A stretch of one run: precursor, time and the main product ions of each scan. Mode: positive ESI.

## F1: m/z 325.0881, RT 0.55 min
- m/z:85.0286 y:128
- m/z:97.0295 y:37
- m/z:101.0598 y:256
- m/z:109.0293 y:26
- m/z:111.0441 y:273
- m/z:127.0390 y:145
- m/z:127.0770 y:33
- m/z:129.0547 y:690
- m/z:130.0585 y:22
- m/z:145.0499 y:68
- m/z:147.0653 y:954
- m/z:148.0709 y:29
- m/z:163.0367 y:1000
- m/z:164.0401 y:103
- m/z:164.0934 y:24
- m/z:180.0894 y:35
- m/z:185.0448 y:45
- m/z:325.0890 y:246

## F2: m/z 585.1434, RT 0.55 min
- m/z:149.0208 y:165
- m/z:151.0377 y:26
- m/z:185.0448 y:67
- m/z:297.0623 y:21
- m/z:311.0405 y:49
- m/z:311.0732 y:1000
- m/z:312.0755 y:157
- m/z:313.0891 y:126

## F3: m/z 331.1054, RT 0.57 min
- m/z:85.0293 y:30
- m/z:86.0966 y:98
- m/z:139.0403 y:41
- m/z:148.0619 y:33
- m/z:151.0392 y:69
- m/z:157.1336 y:60
- m/z:169.0473 y:1000
- m/z:170.0508 y:84
- m/z:170.0811 y:103
- m/z:171.0632 y:314
- m/z:185.0421 y:167
- m/z:308.9022 y:25
- m/z:331.1039 y:460

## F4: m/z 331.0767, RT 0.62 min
- m/z:85.0295 y:61
- m/z:86.0965 y:133
- m/z:127.0405 y:35
- m/z:139.0408 y:58
- m/z:153.0569 y:59
- m/z:169.0473 y:396
- m/z:170.0838 y:47
- m/z:171.0629 y:1000
- m/z:185.0420 y:92
- m/z:197.1313 y:37
- m/z:201.0898 y:37
- m/z:215.1427 y:52
- m/z:243.1373 y:49
- m/z:262.9876 y:39
- m/z:308.9066 y:48
- m/z:331.0816 y:75

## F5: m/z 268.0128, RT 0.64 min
- m/z:85.0285 y:245
- m/z:88.9911 y:81
- m/z:97.0284 y:68
- m/z:116.9661 y:175
- m/z:127.0391 y:88
- m/z:130.9819 y:472
- m/z:140.9877 y:63
- m/z:145.0496 y:111
- m/z:147.0441 y:73
- m/z:148.0475 y:52
- m/z:155.0016 y:406
- m/z:157.0174 y:58
- m/z:158.9966 y:119
- m/z:161.0123 y:52
- m/z:168.9808 y:96
- m/z:173.0122 y:729
- m/z:175.0283 y:167
- m/z:182.9966 y:157
- m/z:186.9915 y:409
- m/z:191.0225 y:111
- m/z:196.9922 y:140
- m/z:201.0070 y:375
- m/z:204.1020 y:101
- m/z:205.0020 y:259
- m/z:205.1051 y:70
- m/z:219.0179 y:663
- m/z:220.0220 y:49
- m/z:226.0562 y:63
- m/z:226.9868 y:80
- m/z:237.0282 y:151
- m/z:244.9968 y:755
- m/z:246.0002 y:90
- m/z:248.9909 y:65
- m/z:250.9666 y:112
- m/z:263.0073 y:1000
- m/z:264.0111 y:113

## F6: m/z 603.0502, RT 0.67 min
- m/z:88.9910 y:26
- m/z:155.0015 y:75
- m/z:157.0173 y:60
- m/z:161.0125 y:29
- m/z:168.9808 y:23
- m/z:173.0121 y:131
- m/z:175.0278 y:134
- m/z:182.9960 y:59
- m/z:186.9913 y:134
- m/z:191.0226 y:22
- m/z:201.0069 y:435
- m/z:202.0103 y:35
- m/z:205.0020 y:65
- m/z:219.0177 y:662
- m/z:220.0211 y:54
- m/z:226.9858 y:68
- m/z:237.0281 y:109
- m/z:244.9967 y:680
- m/z:246.0000 y:59
- m/z:263.0071 y:1000
- m/z:264.0104 y:88
- m/z:281.0172 y:34
- m/z:313.0226 y:26
- m/z:327.0380 y:38
- m/z:357.0126 y:22
- m/z:371.0285 y:68
- m/z:382.9930 y:21
- m/z:397.0080 y:43
- m/z:401.0029 y:30
- m/z:415.0182 y:367
- m/z:416.0215 y:73
- m/z:433.0289 y:49

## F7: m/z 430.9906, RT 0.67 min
- m/z:90.9477 y:394
- m/z:104.9634 y:606
- m/z:108.9583 y:119
- m/z:122.9739 y:327
- m/z:132.9584 y:219
- m/z:140.0683 y:299
- m/z:144.9585 y:129
- m/z:150.9690 y:182
- m/z:158.9762 y:152
- m/z:170.9764 y:547
- m/z:171.9819 y:125
- m/z:172.9897 y:834
- m/z:173.0121 y:160
- m/z:175.0281 y:147
- m/z:178.0502 y:140
- m/z:184.9559 y:279
- m/z:186.9930 y:127
- m/z:187.0080 y:210
- m/z:188.9847 y:270
- m/z:191.0029 y:145
- m/z:198.9690 y:280
- m/z:199.0050 y:129
- m/z:201.0070 y:411
- m/z:202.9644 y:197
- m/z:205.0178 y:129
- m/z:216.9797 y:1000
- m/z:219.0177 y:635
- m/z:234.9942 y:131
- m/z:239.0001 y:243
- m/z:242.9583 y:263
- m/z:244.9967 y:648
- m/z:263.0072 y:892
- m/z:266.9948 y:355
- m/z:296.9699 y:136
- m/z:310.9841 y:323
- m/z:415.0193 y:151

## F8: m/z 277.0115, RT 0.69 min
- m/z:90.9485 y:49
- m/z:97.0087 y:50
- m/z:97.9924 y:40
- m/z:116.0705 y:74
- m/z:122.9753 y:75
- m/z:125.0233 y:66
- m/z:136.0773 y:65
- m/z:139.0025 y:68
- m/z:140.9859 y:350
- m/z:153.0181 y:150
- m/z:158.9966 y:1000
- m/z:160.0024 y:48
- m/z:168.9806 y:114
- m/z:177.0070 y:291
- m/z:182.0124 y:119
- m/z:186.9914 y:954
- m/z:187.9951 y:81
- m/z:201.0007 y:52
- m/z:201.9567 y:66
- m/z:205.0020 y:622
- m/z:207.0277 y:48
- m/z:210.0074 y:174
- m/z:212.9704 y:168
- m/z:228.0219 y:61
- m/z:230.9604 y:56
- m/z:230.9812 y:911
- m/z:231.9849 y:75
- m/z:233.0236 y:300
- m/z:234.0306 y:45
- m/z:244.9868 y:142
- m/z:248.9917 y:376
- m/z:253.9967 y:112
- m/z:259.0071 y:88
- m/z:263.0026 y:65
- m/z:272.0108 y:40
- m/z:277.0128 y:180

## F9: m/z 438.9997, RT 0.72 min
- m/z:111.1310 y:33
- m/z:116.9677 y:138
- m/z:120.1430 y:29
- m/z:130.9834 y:187
- m/z:137.0610 y:54
- m/z:140.0681 y:1000
- m/z:144.9975 y:393
- m/z:196.9943 y:46
- m/z:211.0100 y:54
- m/z:219.0204 y:48
- m/z:220.9939 y:47
- m/z:234.1820 y:35
- m/z:239.0066 y:41
- m/z:250.9701 y:38
- m/z:251.1188 y:37
- m/z:264.9816 y:295
- m/z:266.9862 y:30
- m/z:268.9799 y:107
- m/z:282.9939 y:227
- m/z:283.9976 y:51
- m/z:376.3194 y:34
- m/z:413.7089 y:32

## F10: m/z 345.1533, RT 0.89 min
- m/z:78.0854 y:12
- m/z:85.1077 y:13
- m/z:87.9660 y:13
- m/z:102.0918 y:16
- m/z:115.8897 y:12
- m/z:136.0400 y:36
- m/z:151.1434 y:13
- m/z:164.0342 y:167
- m/z:165.0399 y:58
- m/z:166.0520 y:58
- m/z:169.0502 y:16
- m/z:170.0297 y:59
- m/z:182.0468 y:26
- m/z:183.1157 y:14
- m/z:196.0453 y:46
- m/z:196.0624 y:13
- m/z:198.0242 y:16
- m/z:203.0550 y:22
- m/z:208.1854 y:13
- m/z:210.0237 y:43
- m/z:242.0522 y:49
- m/z:345.1532 y:1000

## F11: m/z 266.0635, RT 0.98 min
- m/z:84.9606 y:95
- m/z:95.0863 y:26
- m/z:98.9761 y:26
- m/z:116.9867 y:28
- m/z:136.0773 y:27
- m/z:144.9826 y:29
- m/z:147.0441 y:413
- m/z:148.0489 y:33
- m/z:158.9991 y:20
- m/z:177.0084 y:21
- m/z:188.0329 y:24
- m/z:204.1021 y:1000
- m/z:205.1056 y:145
- m/z:218.0457 y:27
- m/z:219.0207 y:21
- m/z:220.9086 y:66
- m/z:234.0413 y:90
- m/z:237.9125 y:62
- m/z:238.9182 y:25
- m/z:244.8868 y:27
- m/z:244.9985 y:25
- m/z:266.0630 y:343

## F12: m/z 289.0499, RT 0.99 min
- m/z:84.9599 y:128
- m/z:90.9768 y:105
- m/z:127.0402 y:31
- m/z:144.1019 y:117
- m/z:166.0501 y:214
- m/z:173.1310 y:26
- m/z:174.0254 y:62
- m/z:192.0334 y:144
- m/z:192.9130 y:20
- m/z:206.0510 y:31
- m/z:210.9251 y:24
- m/z:215.0528 y:78
- m/z:217.0651 y:214
- m/z:220.9083 y:53
- m/z:233.0626 y:23
- m/z:235.0793 y:106
- m/z:237.9121 y:90
- m/z:238.9185 y:27
- m/z:243.0478 y:32
- m/z:248.9035 y:66
- m/z:255.9228 y:21
- m/z:261.0288 y:53
- m/z:261.0545 y:1000
- m/z:262.0585 y:151
- m/z:266.9126 y:44
- m/z:267.8880 y:20
- m/z:279.0650 y:341
- m/z:280.0721 y:55

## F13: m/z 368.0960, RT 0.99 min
- m/z:84.9602 y:30
- m/z:85.0292 y:29
- m/z:127.0401 y:37
- m/z:140.0691 y:35
- m/z:143.0838 y:24
- m/z:168.0819 y:31
- m/z:183.1664 y:29
- m/z:185.0421 y:299
- m/z:188.0733 y:121
- m/z:206.0426 y:1000
- m/z:207.0318 y:41
- m/z:207.0486 y:86
- m/z:207.0647 y:79
- m/z:210.9990 y:32
- m/z:229.1010 y:157
- m/z:368.0953 y:508

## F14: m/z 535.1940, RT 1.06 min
- m/z:140.0694 y:21
- m/z:144.0818 y:27
- m/z:146.0601 y:226
- m/z:147.0651 y:23
- m/z:159.0930 y:40
- m/z:188.0706 y:1000
- m/z:189.0741 y:160
- m/z:205.0973 y:240
- m/z:206.1039 y:51
- m/z:249.0639 y:46

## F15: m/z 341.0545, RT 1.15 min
- m/z:85.0292 y:23
- m/z:98.9753 y:180
- m/z:110.9760 y:24
- m/z:116.9874 y:127
- m/z:128.9872 y:51
- m/z:143.0025 y:44
- m/z:143.0705 y:156
- m/z:146.9984 y:64
- m/z:152.9873 y:21
- m/z:158.9984 y:24
- m/z:161.0138 y:22
- m/z:161.0808 y:246
- m/z:166.9845 y:64
- m/z:170.9966 y:94
- m/z:179.0678 y:118
- m/z:185.0447 y:22
- m/z:189.0099 y:21
- m/z:201.0098 y:79
- m/z:219.0176 y:787
- m/z:220.0246 y:57
- m/z:224.9906 y:21
- m/z:237.0061 y:59
- m/z:237.0281 y:1000
- m/z:238.0317 y:101
- m/z:255.0421 y:31
- m/z:295.0523 y:23
- m/z:313.0581 y:175
- m/z:319.0291 y:119
- m/z:331.0739 y:61
- m/z:341.0540 y:253

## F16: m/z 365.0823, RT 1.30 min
- m/z:90.9774 y:215
- m/z:118.1244 y:54
- m/z:136.0632 y:229
- m/z:177.1192 y:48
- m/z:177.9338 y:51
- m/z:185.0422 y:1000
- m/z:201.0714 y:68
- m/z:203.0343 y:97
- m/z:203.0537 y:67
- m/z:205.0481 y:73
- m/z:293.8130 y:55
- m/z:323.0639 y:55
- m/z:347.0957 y:191

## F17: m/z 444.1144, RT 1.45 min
- m/z:85.0292 y:99
- m/z:97.0294 y:35
- m/z:127.0399 y:38
- m/z:140.0681 y:409
- m/z:145.0508 y:39
- m/z:171.0001 y:23
- m/z:171.0131 y:118
- m/z:180.0675 y:44
- m/z:193.0402 y:20
- m/z:208.0605 y:1000
- m/z:209.0639 y:156
- m/z:247.0954 y:24
- m/z:247.1201 y:56
- m/z:282.0659 y:95
- m/z:399.0089 y:36

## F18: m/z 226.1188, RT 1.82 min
- m/z:84.9598 y:83
- m/z:90.9775 y:51
- m/z:98.9754 y:91
- m/z:110.0612 y:42
- m/z:116.9857 y:65
- m/z:123.0442 y:91
- m/z:128.9521 y:44
- m/z:138.0547 y:75
- m/z:140.0359 y:178
- m/z:140.0484 y:283
- m/z:143.9984 y:43
- m/z:146.9615 y:26
- m/z:155.0588 y:81
- m/z:155.0701 y:489
- m/z:156.0759 y:37
- m/z:158.9967 y:73
- m/z:162.0072 y:111
- m/z:163.9424 y:104
- m/z:165.0418 y:73
- m/z:166.0499 y:135
- m/z:167.0451 y:193
- m/z:167.0724 y:55
- m/z:170.0811 y:190
- m/z:177.0069 y:84
- m/z:181.0504 y:314
- m/z:181.0632 y:1000
- m/z:181.9534 y:49
- m/z:182.0475 y:139
- m/z:182.0659 y:121
- m/z:182.1191 y:31
- m/z:192.0674 y:31
- m/z:194.0448 y:257
- m/z:208.0638 y:54
- m/z:209.0809 y:187
- m/z:210.0245 y:33

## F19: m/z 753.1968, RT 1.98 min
- m/z:185.0419 y:103
- m/z:218.0424 y:79
- m/z:231.0476 y:56
- m/z:380.0280 y:31
- m/z:380.0495 y:41
- m/z:380.0953 y:1000
- m/z:381.0986 y:196
- m/z:396.0906 y:59

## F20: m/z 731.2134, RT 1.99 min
- m/z:124.0393 y:30
- m/z:150.0550 y:101
- m/z:166.0499 y:217
- m/z:178.0499 y:1000
- m/z:179.0534 y:106
- m/z:194.0448 y:244
- m/z:195.0486 y:27
- m/z:196.0605 y:267
- m/z:197.0636 y:26
- m/z:212.0553 y:110

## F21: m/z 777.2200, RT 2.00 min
- m/z:95.0490 y:27
- m/z:110.0600 y:43
- m/z:122.0600 y:27
- m/z:123.0440 y:43
- m/z:137.0471 y:48
- m/z:138.0551 y:41
- m/z:153.0544 y:53
- m/z:166.0499 y:875
- m/z:167.0533 y:71
- m/z:179.0575 y:23
- m/z:181.0369 y:121
- m/z:194.0448 y:1000
- m/z:195.0483 y:113
- m/z:196.0604 y:588
- m/z:197.0638 y:59
- m/z:212.0553 y:356
- m/z:213.0588 y:36
- m/z:224.0554 y:916
- m/z:225.0592 y:120
- m/z:242.0658 y:206
- m/z:243.0691 y:26

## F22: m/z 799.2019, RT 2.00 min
- m/z:169.0471 y:21
- m/z:185.0421 y:783
- m/z:186.0457 y:60
- m/z:191.0552 y:135
- m/z:203.0525 y:163
- m/z:218.0423 y:27
- m/z:231.0476 y:487
- m/z:232.0510 y:42
- m/z:246.0371 y:31
- m/z:396.0901 y:155
- m/z:397.0935 y:30
- m/z:409.0977 y:31
- m/z:426.1007 y:1000
- m/z:427.1041 y:210
- m/z:428.1077 y:30
- m/z:495.0827 y:29

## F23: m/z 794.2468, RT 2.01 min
- m/z:85.0285 y:42
- m/z:137.0471 y:34
- m/z:153.0545 y:45
- m/z:166.0499 y:193
- m/z:181.0369 y:108
- m/z:194.0448 y:203
- m/z:196.0604 y:619
- m/z:197.0638 y:61
- m/z:212.0554 y:109
- m/z:224.0554 y:1000
- m/z:225.0592 y:123
- m/z:242.0659 y:489
- m/z:243.0691 y:60

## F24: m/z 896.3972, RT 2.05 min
- m/z:98.0964 y:71
- m/z:100.0768 y:46
- m/z:112.1132 y:22
- m/z:122.0284 y:52
- m/z:137.0612 y:22
- m/z:155.1199 y:66
- m/z:175.0770 y:22
- m/z:214.1947 y:60
- m/z:219.0675 y:24
- m/z:229.2047 y:39
- m/z:251.0701 y:105
- m/z:265.0860 y:78
- m/z:322.1468 y:35
- m/z:348.1276 y:42
- m/z:476.2624 y:23
- m/z:493.2151 y:40
- m/z:493.2808 y:1000
- m/z:494.2848 y:327
- m/z:495.2881 y:23

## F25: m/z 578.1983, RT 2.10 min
- m/z:85.0292 y:20
- m/z:130.0651 y:40
- m/z:138.0567 y:29
- m/z:140.0706 y:68
- m/z:145.0761 y:35
- m/z:150.0552 y:43
- m/z:157.0761 y:249
- m/z:158.0799 y:31
- m/z:196.0610 y:22
- m/z:203.0815 y:1000
- m/z:204.0851 y:129
- m/z:214.0710 y:83
- m/z:267.1120 y:22
- m/z:307.1117 y:20
- m/z:325.1180 y:112
- m/z:326.1222 y:33
- m/z:342.1449 y:250
- m/z:343.1484 y:63
- m/z:578.1917 y:43

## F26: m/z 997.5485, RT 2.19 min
- m/z:98.0972 y:26
- m/z:155.1201 y:59
- m/z:214.1932 y:22
- m/z:229.2035 y:80
- m/z:251.0741 y:53
- m/z:265.0858 y:120
- m/z:450.2473 y:49
- m/z:464.2644 y:61
- m/z:493.2148 y:44
- m/z:493.2809 y:1000
- m/z:494.2849 y:349
- m/z:505.2818 y:97
- m/z:506.2946 y:20

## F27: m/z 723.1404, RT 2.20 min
- m/z:98.9753 y:273
- m/z:116.9860 y:231
- m/z:134.9980 y:144
- m/z:143.0027 y:97
- m/z:158.9965 y:198
- m/z:170.9989 y:120
- m/z:173.0147 y:141
- m/z:177.0071 y:193
- m/z:185.0148 y:118
- m/z:189.0098 y:119
- m/z:201.0100 y:154
- m/z:203.0252 y:92
- m/z:213.0101 y:110
- m/z:219.0178 y:904
- m/z:232.1476 y:137
- m/z:237.0282 y:891
- m/z:243.0209 y:150
- m/z:261.0279 y:831
- m/z:262.0336 y:71
- m/z:279.0383 y:755
- m/z:295.0527 y:121
- m/z:303.0418 y:52
- m/z:313.0591 y:1000
- m/z:314.0616 y:153
- m/z:331.0712 y:269
- m/z:337.0650 y:236
- m/z:355.0706 y:926
- m/z:356.0736 y:178
- m/z:363.0659 y:136
- m/z:373.0868 y:112
- m/z:381.0487 y:279
- m/z:397.0802 y:312
- m/z:399.0600 y:172
- m/z:405.0738 y:88
- m/z:493.2895 y:117
- m/z:499.1122 y:236

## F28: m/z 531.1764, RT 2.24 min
- m/z:85.0289 y:499
- m/z:95.0108 y:157
- m/z:95.0205 y:182
- m/z:104.0373 y:141
- m/z:113.0220 y:343
- m/z:121.0297 y:201
- m/z:126.0373 y:166
- m/z:127.0402 y:206
- m/z:139.0401 y:165
- m/z:140.0701 y:202
- m/z:167.0726 y:1000
- m/z:175.0770 y:196
- m/z:184.0720 y:168
- m/z:185.0444 y:934
- m/z:201.0392 y:333
- m/z:202.0612 y:545
- m/z:205.0489 y:197
- m/z:257.0486 y:928
- m/z:285.0422 y:600
- m/z:335.1125 y:256
- m/z:341.1433 y:251
- m/z:347.0998 y:238
- m/z:358.7272 y:178

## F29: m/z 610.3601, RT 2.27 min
- m/z:118.0862 y:1000
- m/z:119.0909 y:84
- m/z:140.0697 y:25
- m/z:149.0613 y:30
- m/z:177.0561 y:69
- m/z:181.0877 y:39
- m/z:209.0811 y:150
- m/z:493.2883 y:102
- m/z:562.2759 y:21

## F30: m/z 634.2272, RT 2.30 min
- m/z:93.0336 y:106
- m/z:106.0413 y:61
- m/z:121.0649 y:132
- m/z:125.0597 y:66
- m/z:149.0598 y:330
- m/z:150.0652 y:34
- m/z:153.0911 y:136
- m/z:177.0546 y:298
- m/z:178.0581 y:37
- m/z:181.0860 y:286
- m/z:182.0898 y:35
- m/z:191.0708 y:25
- m/z:198.0527 y:97
- m/z:209.0810 y:1000
- m/z:210.0846 y:163
- m/z:216.0634 y:254
- m/z:217.1190 y:25
- m/z:314.1705 y:43

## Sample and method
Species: Zea mays with Bacillus subtilis
Instrument: Q-Exactive
Preparation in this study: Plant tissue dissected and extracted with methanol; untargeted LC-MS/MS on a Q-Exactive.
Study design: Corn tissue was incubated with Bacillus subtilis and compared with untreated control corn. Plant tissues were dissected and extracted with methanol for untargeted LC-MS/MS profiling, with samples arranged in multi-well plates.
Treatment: Bacillus subtilis inoculation
Material: corn plant tissue
Extract: methanol
Study: Corn-Bacillus Interaction V
Tags: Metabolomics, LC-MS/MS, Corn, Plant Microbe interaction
